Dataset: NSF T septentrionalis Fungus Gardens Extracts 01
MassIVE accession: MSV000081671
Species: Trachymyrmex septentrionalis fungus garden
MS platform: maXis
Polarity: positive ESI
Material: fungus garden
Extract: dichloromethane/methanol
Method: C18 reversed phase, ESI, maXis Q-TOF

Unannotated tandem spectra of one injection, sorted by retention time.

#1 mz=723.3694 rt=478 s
723.3716=1000
360.1978=140
311.2919=132
184.0770=123
626.8753=119
412.3040=112
424.9630=111
592.5362=107
296.9118=105
319.2681=103
720.9667=103
211.0365=102
234.8326=96
161.0228=94
399.1845=89
367.1512=88
636.3117=87
264.0443=85

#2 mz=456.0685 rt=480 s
207.0048=1000
289.0805=945
256.0997=206
272.0532=198
290.0848=189
244.0250=172
179.9950=165
255.1037=145
191.9912=137
188.0676=128
181.0587=103
181.0042=101
223.1258=90
273.0642=78
291.0885=78
312.9824=66
228.0834=65
177.9812=61

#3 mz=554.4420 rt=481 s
340.3241=1000
341.3329=392
283.2614=243
430.6674=151
354.3355=116
331.2200=113
527.2869=101
441.1106=97
337.2028=93
261.1382=92
356.0779=88
447.2886=86
205.0822=81
420.2557=77
366.3299=70
389.2393=69
475.2016=65
487.2266=65

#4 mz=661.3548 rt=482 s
661.3539=1000
523.4668=283
499.2812=142
538.0479=138
436.2015=129
275.1706=116
413.2838=114
429.2772=113
277.1779=109
287.1393=108
600.3643=103
528.2444=96
326.7845=93
469.0509=88
499.0279=88
659.5714=88
500.3499=85
505.3003=84

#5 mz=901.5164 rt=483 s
401.2153=1000
629.3468=574
255.1593=488
483.2955=479
673.3757=476
229.1420=430
211.1363=352
445.2386=293
446.2522=246
439.2651=243
555.2687=219
339.1818=209
325.2734=197
193.1225=185
440.2664=164
273.1619=163
383.1967=151
577.5118=145

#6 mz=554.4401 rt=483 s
340.3199=1000
341.3195=317
283.2590=280
366.3388=237
554.4482=158
342.3273=98
284.2699=77
270.9839=76
340.4020=74
258.1272=68
437.2087=67
247.0757=65
235.0114=63
421.2855=60
411.1678=60
300.3216=59
499.2921=57
345.1620=51

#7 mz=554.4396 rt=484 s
340.3204=1000
283.2639=378
341.3250=346
422.4072=90
300.2856=78
181.0997=72
234.1148=72
340.3773=70
366.3466=69
231.0872=67
234.9090=63
397.2200=63
364.0367=57
284.2860=55
189.1685=52
284.2593=51
352.9738=51
337.1570=42

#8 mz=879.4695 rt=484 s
879.4730=1000
837.4995=44
877.7259=39
483.7688=35
503.2905=33
431.1248=32
706.4031=30
779.5495=30
434.2662=28
704.3672=28
780.5760=28
578.3683=28
251.0771=26
495.0268=26
781.9714=26
705.3918=26
308.2742=25
328.2938=25

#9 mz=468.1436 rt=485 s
368.3517=1000
468.1446=640
364.0804=604
365.0844=323
369.3521=267
311.2960=264
312.0540=173
260.0108=150
287.1434=146
185.1717=112
261.0237=89
312.2911=84
367.7531=84
236.1275=83
209.0878=82
284.1117=82
219.1096=80
288.1457=80

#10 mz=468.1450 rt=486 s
368.3504=1000
364.0811=754
468.1458=534
311.2932=518
369.3535=248
328.3210=228
312.2950=165
366.0869=147
365.0847=135
286.0333=109
178.0722=105
390.0981=99
338.2296=91
421.3716=85
354.3329=84
368.4407=81
435.2129=80
410.2195=78

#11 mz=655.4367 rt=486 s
655.4318=1000
315.7481=132
309.2757=110
618.4681=110
533.8283=105
573.4455=104
378.3267=99
479.2685=96
181.0833=92
305.0906=92
308.2709=91
377.3181=88
583.3268=88
385.8383=84
431.3096=84
637.3795=83
362.3004=80
223.1506=78

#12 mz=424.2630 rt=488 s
251.1409=1000
252.1436=392
223.1113=261
225.1331=210
329.1925=152
301.1535=141
422.3701=115
309.1617=107
330.1942=101
207.0811=97
281.1705=86
422.2543=81
283.0147=78
283.1056=76
317.2095=76
202.1021=71
421.3712=71
224.1211=69

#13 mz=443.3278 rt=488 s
188.0714=1000
191.1435=123
189.0732=119
359.1756=101
205.0127=78
427.3050=77
314.1430=76
419.2022=76
333.1130=73
207.0942=72
265.0201=70
262.1629=67
347.1082=65
403.2205=56
307.1906=54
343.1851=53
441.2453=48
205.0779=46

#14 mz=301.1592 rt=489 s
223.1118=1000
224.1153=317
208.0850=227
301.1569=196
240.2311=134
180.0906=102
194.0700=100
165.0711=92
195.1202=86
204.0943=70
239.1387=63
190.0826=62
196.0843=49
207.0803=49
181.0699=46
225.1145=46
183.0872=37
210.1114=36

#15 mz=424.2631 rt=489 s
251.1422=1000
329.1930=289
252.1465=251
223.1096=246
301.1556=149
225.1270=127
302.1573=110
232.1034=94
330.1894=70
253.1487=41
194.0765=40
359.1371=39
224.1196=35
397.2297=34
185.0799=34
226.1356=33
175.0989=31
303.1604=26

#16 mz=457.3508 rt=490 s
457.3487=1000
260.2208=55
307.1560=52
455.3331=50
350.9777=49
269.2304=45
284.0058=35
337.2061=33
314.2163=26

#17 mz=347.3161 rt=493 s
259.2399=1000
335.1537=657
191.1052=518
219.1732=506
285.2968=502
200.1411=438
305.2582=434
233.1552=418
345.2341=410
238.1061=406
290.1052=398
317.1639=375
213.0063=359
272.1516=354
343.2177=354
296.1344=331
179.0056=323
185.8604=319

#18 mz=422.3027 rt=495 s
422.3036=1000
404.2970=706
251.1505=185
232.1066=148
309.2518=129
420.4428=125
405.2956=124
329.1831=123
312.1248=112
231.1791=93
300.1369=93
406.3180=84
406.9301=79
397.2231=76
420.3440=67
404.1396=64
181.1202=53
405.0565=51

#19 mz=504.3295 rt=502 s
504.3239=1000
444.3118=668
332.1856=502
392.1973=320
255.1417=279
388.2532=262
236.1256=226
190.1254=186
445.3086=173
448.2776=163
449.2833=145
393.2025=141
305.1719=110
216.0923=104
348.2302=104
218.1219=101
192.1527=100
247.0891=100

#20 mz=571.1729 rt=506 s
571.1699=1000
569.5329=375
404.1808=310
313.2065=189
399.0284=176
331.2104=140
302.2162=127
188.1571=112
244.0161=107
564.2652=106
239.2513=104
221.0814=100
308.9444=91
244.1332=90
311.2921=86
320.1939=86
377.0506=86
334.2515=85

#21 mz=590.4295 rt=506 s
587.4133=1000
588.4074=769
569.5309=460
331.2162=360
280.1509=319
530.3386=319
571.5367=311
588.3456=197
234.1474=193
327.2941=166
570.5568=160
363.1064=149
494.7712=144
414.2910=142
573.4191=142
262.1369=131
443.2830=131
570.5267=128

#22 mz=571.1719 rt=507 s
571.1710=1000
569.5321=447
331.2131=259
404.1926=246
377.0471=211
399.0289=176
405.1891=125
317.2491=119
313.2162=117
551.5229=111
295.1948=105
318.2507=94
239.2465=83
333.2458=82
400.0271=81
569.2828=70
436.1567=65
234.1448=61

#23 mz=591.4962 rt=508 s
591.4956=1000
571.5419=376
570.5358=372
331.2126=341
327.2885=304
531.3622=300
588.4194=282
295.1944=254
530.3477=250
552.5198=249
280.1534=243
589.3967=193
322.1684=190
283.1279=188
283.1734=166
262.1517=164
543.3616=153
419.1963=144

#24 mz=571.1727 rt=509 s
569.5344=1000
331.2150=441
571.1730=399
399.0269=179
313.2095=174
405.1869=165
317.2537=134
295.2770=123
295.2053=119
567.3212=114
194.1664=86
221.0014=83
255.1207=83
332.2357=77
332.2989=73
258.2389=71
179.1089=71
262.1061=71

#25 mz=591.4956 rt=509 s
474.2971=1000
591.5016=606
475.2917=447
282.1458=344
570.5375=338
530.3494=253
235.1474=226
246.1216=219
460.2947=215
588.4053=198
322.2410=190
244.1284=182
259.2019=175
588.4713=175
589.5364=169
281.1300=167
371.1575=167
234.1505=165

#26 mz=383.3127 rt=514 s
383.3117=1000
381.3281=153
251.2392=101
170.9919=99
336.1512=99
368.3399=92
210.1420=80
357.2474=78
258.0474=77
188.0057=75
219.1740=75
321.2020=70
241.1018=65
185.0038=61
362.3241=61
200.0231=60
339.2171=55
349.2873=54

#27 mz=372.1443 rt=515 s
316.0847=1000
260.0191=528
372.1447=270
317.0856=253
261.0211=132
318.0792=100
227.0411=45
166.9956=39
191.1432=28
367.0643=27
262.0277=26
285.0127=26
240.0575=24
225.0376=22
370.3929=22
330.3120=21
267.0183=20
300.0679=20

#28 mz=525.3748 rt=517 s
525.3773=1000
523.3192=245
337.0179=83
522.5754=81
212.1047=71
264.1087=66
203.1412=66
265.0912=63
219.0682=56
361.2216=54
213.0437=51
318.2027=51
357.2219=51
396.1376=51
418.2476=50
465.2742=50
384.9984=45
409.2209=45

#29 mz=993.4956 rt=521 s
935.5342=1000
936.5398=525
937.5375=112
806.5675=47
772.4742=40
421.9031=34
300.2606=33
487.2940=33
938.5460=32
926.7958=29
655.0764=28
443.2182=27
191.0996=26
967.8232=26
883.5454=26
783.4163=25
571.4532=25
745.6810=24

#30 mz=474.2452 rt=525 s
418.1793=1000
474.2464=828
191.1438=390
225.1262=335
173.1310=241
421.1764=182
240.0945=164
420.1851=160
215.1265=144
261.1834=119
177.1633=114
306.1292=110
345.1715=108
356.2413=107
417.2918=103
194.0510=100
296.2470=99
362.2169=98
